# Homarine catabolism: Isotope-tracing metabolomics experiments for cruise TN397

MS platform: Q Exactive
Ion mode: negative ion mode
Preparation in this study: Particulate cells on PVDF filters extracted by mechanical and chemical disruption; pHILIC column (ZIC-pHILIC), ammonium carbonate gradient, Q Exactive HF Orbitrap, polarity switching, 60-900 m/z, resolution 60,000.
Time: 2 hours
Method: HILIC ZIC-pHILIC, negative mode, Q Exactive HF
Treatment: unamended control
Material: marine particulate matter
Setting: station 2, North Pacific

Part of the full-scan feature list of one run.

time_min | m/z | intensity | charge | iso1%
12.25 | 61.0011 | 3.8e5 | - | -
12.25 | 87.0440 | 2.4e5 | - | -
12.26 | 339.0247 | 6.3e4 | - | -
12.28 | 154.9465 | 2.6e5 | - | -
12.29 | 235.9535 | 6.2e4 | - | -
12.31 | 122.0349 | 2.3e5 | - | -
12.31 | 174.0878 | 2.0e5 | - | -
12.31 | 214.0807 | 9.9e4 | - | -
12.31 | 211.9120 | 4.4e4 | - | -
12.32 | 160.0607 | 3.7e5 | - | -
12.32 | 159.0292 | 8.4e4 | - | -
12.32 | 112.0393 | 6.0e4 | - | -
12.32 | 80.0107 | 5.4e4 | - | -
12.32 | 228.0697 | 5.2e4 | - | -
12.32 | 166.0284 | 4.7e4 | - | -
12.34 | 208.9342 | 2.5e5 | - | -
12.34 | 131.0816 | 2.3e5 | - | -
12.34 | 210.9314 | 9.3e4 | - | -
12.34 | 174.9541 | 9.1e4 | - | -
12.34 | 174.0401 | 5.3e4 | - | -
12.34 | 158.0463 | 4.3e4 | - | -
12.35 | 244.0591 | 1.2e5 | - | -
12.35 | 113.0233 | 4.4e4 | - | -
12.35 | 78.9657 | 4.3e4 | - | -
12.40 | 182.0582 | 1.1e5 | - | -
12.40 | 117.9277 | 4.2e4 | - | -
12.41 | 88.0393 | 2.6e5 | - | -
12.41 | 152.9703 | 5.3e4 | - | -
12.43 | 172.0096 | 1.3e5 | - | -
12.43 | 78.9579 | 8.6e4 | - | -
12.43 | 61.0087 | 4.2e4 | - | -
12.46 | 173.9569 | 9.1e4 | - | -
12.46 | 232.9245 | 5.2e4 | - | -
12.46 | 103.0389 | 5.2e4 | - | -
12.46 | 162.0777 | 4.4e4 | - | -
12.48 | 61.0044 | 7.8e4 | - | -
12.49 | 77.9684 | 4.3e4 | - | -
12.49 | 151.0505 | 4.1e4 | - | -
12.49 | 103.0138 | 3.8e4 | - | -
12.51 | 78.9656 | 4.6e4 | - | -
12.54 | 137.0459 | 5.5e4 | - | -
12.54 | 164.0458 | 4.9e4 | - | -
12.54 | 84.0272 | 4.1e4 | - | -
12.55 | 115.0502 | 4.3e4 | - | -
12.55 | 94.9559 | 4.1e4 | - | -
12.57 | 116.0343 | 4.0e4 | - | -
12.58 | 185.0826 | 4.0e4 | - | -
12.58 | 109.9409 | 4.0e4 | - | -
12.60 | 61.0174 | 3.4e5 | - | -
12.60 | 211.9117 | 4.7e4 | - | -
12.60 | 212.2355 | 3.8e4 | - | -
12.62 | 92.0324 | 5.5e4 | - | -
12.63 | 306.0500 | 6.7e4 | - | -
12.63 | 93.0002 | 4.2e4 | - | -
12.65 | 135.9442 | 3.3e5 | - | -
12.65 | 214.0805 | 8.1e4 | - | -
12.66 | 161.0825 | 4.9e4 | - | -
12.66 | 174.0402 | 3.7e4 | - | -
12.68 | 61.0362 | 8.5e4 | - | -
12.68 | 68.0242 | 4.8e4 | - | -
12.70 | 131.0354 | 2.2e5 | - | -
12.70 | 122.0349 | 2.0e5 | - | -
12.70 | 164.0822 | 4.3e4 | - | -
12.70 | 167.0568 | 4.0e4 | - | -
12.71 | 117.9276 | 3.8e4 | - | -
12.73 | 134.0463 | 7.3e4 | - | -
12.73 | 257.9392 | 6.9e4 | - | -
12.73 | 150.0300 | 4.1e4 | - | -
12.74 | 165.0186 | 1.2e5 | - | -
12.74 | 61.0430 | 4.2e4 | - | -
12.77 | 61.0022 | 2.0e5 | - | -
12.77 | 193.0716 | 6.9e4 | - | -
12.77 | 137.0458 | 4.8e4 | - | -
12.77 | 225.0891 | 4.1e4 | - | -
12.79 | 104.0243 | 6.0e4 | - | -
12.79 | 162.0778 | 4.0e4 | - | -
12.81 | 171.0057 | 2.7e5 | - | -
12.81 | 122.0349 | 1.8e5 | - | -
12.81 | 112.0141 | 3.9e4 | - | -
12.82 | 100.9845 | 1.1e5 | - | -
12.82 | 129.0184 | 1.0e5 | - | -
12.82 | 73.0157 | 3.8e4 | - | -
12.84 | 316.0454 | 5.5e4 | - | -
12.86 | 73.0283 | 2.8e5 | - | -
12.86 | 99.0077 | 6.8e4 | - | -
12.86 | 94.9631 | 4.7e4 | - | -
12.86 | 170.9963 | 3.7e4 | - | -
12.87 | 214.0810 | 1.0e5 | - | -
12.90 | 103.0390 | 4.3e4 | - | -
12.92 | 606.0743 | 8.2e4 | - | -
12.92 | 146.0351 | 6.5e4 | - | -
12.92 | 127.0503 | 4.8e4 | - | -
12.92 | 158.0465 | 4.2e4 | - | -
12.94 | 323.0290 | 1.6e5 | - | -
12.95 | 275.1250 | 1.1e5 | - | -
12.97 | 167.9965 | 1.3e5 | - | -
12.97 | 92.0324 | 3.9e4 | - | -
12.97 | 115.0138 | 3.8e4 | - | -
12.98 | 117.0910 | 5.2e4 | - | -
12.98 | 341.1090 | 4.8e4 | - | -
12.98 | 113.0233 | 4.7e4 | - | -
13.01 | 132.9833 | 3.2e5 | - | -
13.01 | 101.0233 | 2.8e5 | - | -
13.04 | 61.0271 | 9.8e4 | - | -
13.04 | 211.9125 | 4.7e4 | - | -
13.06 | 276.9886 | 8.3e4 | - | -
13.06 | 93.0003 | 4.9e4 | - | -
13.07 | 159.0291 | 9.8e4 | - | -
13.07 | 109.9409 | 3.8e4 | - | -
13.09 | 135.9700 | 4.0e4 | - | -
13.09 | 143.0705 | 3.8e4 | - | -
13.11 | 137.9396 | 1.3e5 | - | -
13.14 | 177.0398 | 4.1e5 | - | -
13.14 | 132.9833 | 3.4e5 | - | -
13.14 | 415.1461 | 1.1e5 | - | -
13.14 | 150.9585 | 4.0e4 | - | -
13.15 | 140.9647 | 1.0e5 | - | -
13.17 | 122.0349 | 1.4e5 | - | -
13.17 | 76.0028 | 5.0e4 | - | -
13.17 | 94.9631 | 4.9e4 | - | -
13.25 | 61.0174 | 3.3e5 | - | -
13.25 | 61.0020 | 1.7e5 | - | -
13.28 | 150.0300 | 4.3e4 | - | -
13.31 | 76.0028 | 5.6e4 | - | -
13.31 | 166.0615 | 4.7e4 | - | -
13.31 | 140.0456 | 4.7e4 | - | -
13.31 | 117.9276 | 3.8e4 | - | -
13.32 | 143.0705 | 4.3e4 | - | -
13.32 | 346.0562 | 4.2e4 | - | -
13.34 | 89.0232 | 1.7e5 | - | -
13.34 | 61.0359 | 8.6e4 | - | -
13.34 | 135.0554 | 4.9e4 | - | -
13.34 | 61.0430 | 4.3e4 | - | -
13.36 | 131.0338 | 3.1e5 | - | -
13.36 | 122.0349 | 1.7e5 | - | -
13.36 | 137.9396 | 1.2e5 | - | -
13.36 | 214.0811 | 1.0e5 | - | -
13.36 | 108.0386 | 4.5e4 | - | -
13.36 | 109.9410 | 4.1e4 | - | -
13.37 | 113.0233 | 8.4e4 | - | -
13.42 | 229.0116 | 4.5e4 | - | -
13.43 | 214.0804 | 8.5e4 | - | -
13.43 | 322.0449 | 5.7e4 | - | -
13.45 | 198.0781 | 5.6e4 | - | -
13.45 | 190.0729 | 4.7e4 | - | -
13.45 | 138.0300 | 4.7e4 | - | -
13.45 | 140.0457 | 4.5e4 | - | -
13.46 | 181.0136 | 4.4e4 | - | -
13.48 | 61.0061 | 3.8e4 | - | -
13.49 | 61.0270 | 7.6e4 | - | -
13.51 | 103.0026 | 4.4e5 | - | -
13.51 | 61.0010 | 4.1e5 | - | -
13.51 | 61.9981 | 9.3e4 | - | -
13.53 | 172.9762 | 8.2e4 | - | -
13.56 | 115.0026 | 1.8e5 | - | -
13.57 | 150.9586 | 4.8e4 | - | -
13.57 | 151.0392 | 4.3e4 | - | -
13.59 | 259.0227 | 4.5e4 | - | -
13.60 | 131.0355 | 1.8e5 | - | -
13.60 | 122.0349 | 1.8e5 | - | -
13.60 | 198.0781 | 6.6e4 | - | -
13.60 | 157.0113 | 5.2e4 | - | -
13.60 | 139.0504 | 4.9e4 | - | -
13.60 | 135.0668 | 4.5e4 | - | -
13.60 | 202.0731 | 4.3e4 | - | -
13.60 | 108.0386 | 4.3e4 | - | -
13.60 | 116.0343 | 4.2e4 | - | -
13.60 | 133.0591 | 3.7e4 | - | -
13.62 | 120.0192 | 3.9e4 | - | -
13.63 | 133.9842 | 1.1e5 | - | -
13.63 | 214.0800 | 6.9e4 | - | -
13.68 | 103.0390 | 4.1e4 | - | -
13.70 | 206.9521 | 1.1e5 | - | -
13.70 | 152.9855 | 5.0e4 | - | -
13.70 | 211.9122 | 4.0e4 | - | -
13.74 | 91.0209 | 2.2e5 | - | -
13.76 | 61.0174 | 3.8e5 | - | -
13.76 | 61.0022 | 1.9e5 | - | -
13.79 | 289.0333 | 4.2e5 | - | -
13.80 | 61.0268 | 7.6e4 | - | -
13.80 | 94.9559 | 5.2e4 | - | -
13.82 | 216.0889 | 3.9e4 | - | -
13.82 | 61.0430 | 3.9e4 | - | -
13.84 | 199.1700 | 4.8e4 | - | -
13.84 | 61.0091 | 4.1e4 | - | -
13.85 | 122.0348 | 1.6e5 | - | -
13.88 | 93.0002 | 5.4e4 | - | -
13.90 | 166.0615 | 5.1e4 | - | -
13.93 | 179.0555 | 2.6e5 | - | -
13.96 | 61.0269 | 8.1e4 | - | -
13.96 | 214.0806 | 7.4e4 | - | -
13.96 | 241.0120 | 7.2e4 | - | -
13.96 | 283.6372 | 3.8e4 | - | -
13.97 | 122.0349 | 1.6e5 | - | -
13.97 | 97.0396 | 1.3e5 | - | -
13.97 | 165.0774 | 4.5e4 | - | -
13.97 | 110.0237 | 4.0e4 | - | -
13.99 | 76.0028 | 5.4e4 | - | -
13.99 | 112.0142 | 4.0e4 | - | -
14.02 | 61.0174 | 4.0e5 | - | -
14.02 | 61.0017 | 1.6e5 | - | -
14.10 | 61.0359 | 9.5e4 | - | -
14.10 | 80.0106 | 4.2e4 | - | -
14.13 | 61.0173 | 4.1e5 | - | -
14.13 | 149.9618 | 3.8e4 | - | -
14.14 | 99.0440 | 3.7e4 | - | -
14.16 | 214.0803 | 7.8e4 | - | -
14.16 | 192.9719 | 6.8e4 | - | -
14.16 | 166.0615 | 4.9e4 | - | -
14.16 | 135.0302 | 4.0e4 | - | -
14.16 | 154.9466 | 3.8e4 | - | -
14.18 | 122.0349 | 2.2e5 | - | -
14.18 | 191.9751 | 6.1e4 | - | -
14.18 | 256.9466 | 3.9e4 | - | -
14.19 | 142.0402 | 4.9e4 | - | -
14.22 | 154.0614 | 5.0e4 | - | -
14.22 | 362.0510 | 4.8e4 | - | -
14.24 | 122.0349 | 1.7e5 | - | -
14.27 | 61.0272 | 6.6e4 | - | -
14.28 | 211.9119 | 4.0e4 | - | -
14.32 | 168.9805 | 1.5e5 | - | -
14.32 | 259.0226 | 7.2e4 | - | -
14.33 | 200.9859 | 8.6e4 | - | -
14.33 | 205.0350 | 4.0e4 | - | -
14.35 | 61.1153 | 2.2e5 | - | -
14.36 | 75.9934 | 2.7e5 | - | -
14.36 | 148.9610 | 2.5e5 | - | -
14.38 | 121.0508 | 3.2e5 | - | -
14.38 | 146.0351 | 1.2e5 | - | -
14.38 | 116.0243 | 1.1e5 | - | -
14.38 | 96.0080 | 1.1e5 | - | -
14.38 | 154.0614 | 5.6e4 | - | -
14.38 | 169.0512 | 5.2e4 | - | -
14.38 | 85.0031 | 4.5e4 | - | -
14.38 | 127.0390 | 3.9e4 | - | -
14.38 | 135.0383 | 3.8e4 | - | -
14.39 | 190.9743 | 1.6e5 | - | -
14.39 | 193.0727 | 5.5e4 | - | -
14.41 | 112.0394 | 7.8e4 | - | -
14.41 | 156.9423 | 5.2e4 | - | -
14.41 | 228.0697 | 4.3e4 | - | -
14.42 | 223.0458 | 9.1e4 | - | -
14.42 | 99.0552 | 5.2e4 | - | -
14.44 | 115.0390 | 1.3e5 | - | -
14.44 | 61.0043 | 4.9e4 | - | -
14.44 | 153.0297 | 3.8e4 | - | -
14.45 | 121.0508 | 4.1e5 | - | -
14.45 | 76.9902 | 3.0e5 | - | -
14.45 | 134.9809 | 1.5e5 | - | -
14.45 | 198.0781 | 1.4e5 | - | -
14.45 | 173.0825 | 1.3e5 | - | -
14.45 | 138.0300 | 9.6e4 | - | -
14.45 | 228.0887 | 8.4e4 | - | -
14.45 | 201.0778 | 7.6e4 | - | -
14.45 | 230.1046 | 7.5e4 | - | -
14.45 | 203.0934 | 6.7e4 | - | -
14.45 | 151.0617 | 6.7e4 | - | -
14.45 | 188.0573 | 6.1e4 | - | -
14.45 | 84.0443 | 5.3e4 | - | -
14.45 | 116.0343 | 5.2e4 | - | -
14.45 | 82.0481 | 4.9e4 | - | -
14.45 | 125.0710 | 4.7e4 | - | -
14.47 | 110.0349 | 4.3e5 | - | -
14.47 | 133.0509 | 3.8e5 | - | -
14.47 | 111.0553 | 3.6e5 | - | -
14.47 | 107.0240 | 3.2e5 | - | -
14.47 | 147.0667 | 2.6e5 | - | -
14.47 | 175.0618 | 2.2e5 | - | -
14.47 | 186.0779 | 2.2e5 | - | -
14.47 | 96.0556 | 1.7e5 | - | -
14.47 | 144.0558 | 1.7e5 | - | -
14.47 | 187.0619 | 1.4e5 | - | -
14.47 | 161.0461 | 1.3e5 | - | -
14.47 | 94.0287 | 1.3e5 | - | -
14.47 | 202.0730 | 1.2e5 | - | -
14.47 | 133.0398 | 1.1e5 | - | -
14.47 | 166.0615 | 1.0e5 | - | -
14.47 | 137.0459 | 1.0e5 | - | -
14.47 | 139.0504 | 9.1e4 | - | -
14.47 | 216.0889 | 8.3e4 | - | -
14.47 | 184.0622 | 7.9e4 | - | -
14.47 | 158.0464 | 7.6e4 | - | -
14.47 | 174.0666 | 7.5e4 | - | -
14.47 | 205.0728 | 6.2e4 | - | -
14.47 | 94.0399 | 5.9e4 | - | -
14.47 | 151.0505 | 5.9e4 | - | -
14.47 | 148.0620 | 5.3e4 | - | -
14.47 | 179.0568 | 5.0e4 | - | -
14.47 | 200.0573 | 4.9e4 | - | -
14.47 | 80.0242 | 4.8e4 | - | -
14.47 | 168.0771 | 4.7e4 | - | -
14.47 | 123.0666 | 4.4e4 | - | -
14.47 | 122.0713 | 4.3e4 | - | -
14.47 | 159.0301 | 3.8e4 | - | -
14.49 | 162.0665 | 2.2e5 | - | -
14.49 | 149.0460 | 1.9e5 | - | -
14.49 | 119.0240 | 1.4e5 | - | -
14.49 | 135.0554 | 1.2e5 | - | -
14.49 | 61.0359 | 1.0e5 | - | -
14.49 | 133.0591 | 9.8e4 | - | -
14.49 | 119.0604 | 9.7e4 | - | -
14.49 | 123.0190 | 9.2e4 | - | -
14.49 | 147.0303 | 6.3e4 | - | -
14.49 | 164.0822 | 5.8e4 | - | -
14.49 | 225.0891 | 5.6e4 | - | -
14.49 | 158.0715 | 5.6e4 | - | -
14.49 | 61.0098 | 4.8e4 | - | -
14.49 | 149.0824 | 3.7e4 | - | -
14.50 | 160.0508 | 1.3e5 | - | -
14.50 | 133.9842 | 1.1e5 | - | -
14.50 | 160.0621 | 9.3e4 | - | -
14.50 | 164.0458 | 8.9e4 | - | -
14.50 | 98.0348 | 8.6e4 | - | -
14.50 | 183.0670 | 6.3e4 | - | -
14.50 | 79.0290 | 6.3e4 | - | -
14.50 | 196.0623 | 6.2e4 | - | -
14.50 | 156.0559 | 6.0e4 | - | -
14.50 | 143.0354 | 5.9e4 | - | -
14.50 | 243.0996 | 5.1e4 | - | -
14.50 | 132.0193 | 4.8e4 | - | -
14.50 | 191.0569 | 4.7e4 | - | -
14.53 | 142.0402 | 7.8e4 | - | -
14.53 | 200.0938 | 7.1e4 | - | -
14.53 | 85.0396 | 5.6e4 | - | -
14.55 | 93.0083 | 3.4e5 | - | -
14.55 | 98.0236 | 2.5e5 | - | -
14.56 | 97.0396 | 3.6e5 | - | -
14.56 | 121.0397 | 2.4e5 | - | -
14.56 | 137.0347 | 1.6e5 | - | -
14.56 | 108.0556 | 1.3e5 | - | -
14.56 | 107.0370 | 9.1e4 | - | -
14.59 | 118.9410 | 4.2e5 | - | -
14.59 | 138.0663 | 2.8e5 | - | -
14.59 | 143.1069 | 2.3e5 | - | -
14.61 | 61.1153 | 3.6e5 | - | -
14.62 | 218.8936 | 2.5e5 | - | -
14.64 | 93.0334 | 4.4e5 | - | -
14.64 | 100.9591 | 3.6e5 | - | -
14.68 | 125.0347 | 4.4e5 | - | -
14.68 | 232.8741 | 3.4e5 | - | -
14.71 | 69.0082 | 4.3e5 | - | -
14.71 | 226.8705 | 3.6e5 | - | -
14.71 | 124.9539 | 3.3e5 | - | -
14.73 | 121.0284 | 3.7e5 | - | -
14.76 | 89.0233 | 3.6e5 | - | -
14.80 | 143.1068 | 2.7e5 | - | -
14.85 | 213.0731 | 2.6e5 | - | -
14.88 | 81.9519 | 1.8e5 | - | -
14.89 | 218.8936 | 3.5e5 | - | -
14.91 | 159.0669 | 4.4e5 | - | -
14.91 | 124.0506 | 4.2e5 | - | -
14.91 | 121.0396 | 4.1e5 | - | -
14.91 | 99.0187 | 3.9e5 | - | -
14.91 | 162.0664 | 3.5e5 | - | -
14.91 | 146.0714 | 3.2e5 | - | -
14.91 | 144.0558 | 3.0e5 | - | -
14.91 | 116.0244 | 2.5e5 | - | -
14.91 | 217.8973 | 2.2e5 | - | -
14.91 | 138.0663 | 2.2e5 | - | -
14.91 | 114.0186 | 1.6e5 | - | -
14.92 | 138.9368 | 3.7e5 | - | -
14.92 | 67.0289 | 2.9e5 | - | -
14.92 | 115.0390 | 1.8e5 | - | -
14.96 | 152.0457 | 1.8e5 | - | -
14.97 | 189.0777 | 2.5e5 | - | -
14.97 | 95.9791 | 2.1e5 | - | -
14.99 | 215.0739 | 1.5e5 | - | -
15.00 | 76.9688 | 2.2e5 | - | -
15.00 | 78.9177 | 1.1e5 | - | -
15.02 | 118.9410 | 3.3e5 | - | -
15.02 | 61.0273 | 1.4e5 | - | -
15.02 | 214.0803 | 9.3e4 | - | -
15.04 | 249.9767 | 3.0e5 | - | -
15.04 | 154.9648 | 2.9e5 | - | -
15.04 | 94.0287 | 1.4e5 | - | -
15.04 | 172.0621 | 1.3e5 | - | -
15.04 | 164.0458 | 1.1e5 | - | -
15.04 | 61.0368 | 9.9e4 | - | -
15.04 | 165.0775 | 8.0e4 | - | -
15.07 | 100.0392 | 1.1e5 | - | -
15.07 | 129.0296 | 8.7e4 | - | -
15.08 | 161.0460 | 2.1e5 | - | -
15.08 | 96.0557 | 2.0e5 | - | -
15.08 | 187.0620 | 1.4e5 | - | -
15.08 | 135.0554 | 1.4e5 | - | -
15.08 | 202.0731 | 1.3e5 | - | -
15.08 | 201.0777 | 1.2e5 | - | -
15.08 | 196.0625 | 1.1e5 | - | -
15.08 | 119.0604 | 1.0e5 | - | -
15.08 | 103.9978 | 1.0e5 | - | -
15.08 | 184.0623 | 9.5e4 | - | -
15.08 | 120.0192 | 9.3e4 | - | -
15.08 | 185.0826 | 9.1e4 | - | -
15.08 | 178.0615 | 8.4e4 | - | -
15.08 | 142.0401 | 7.7e4 | - | -
15.08 | 183.0671 | 7.6e4 | - | -
15.08 | 169.0512 | 6.4e4 | - | -
15.10 | 125.0346 | 1.7e5 | - | -
15.10 | 137.0347 | 1.6e5 | - | -
15.10 | 146.0351 | 1.3e5 | - | -
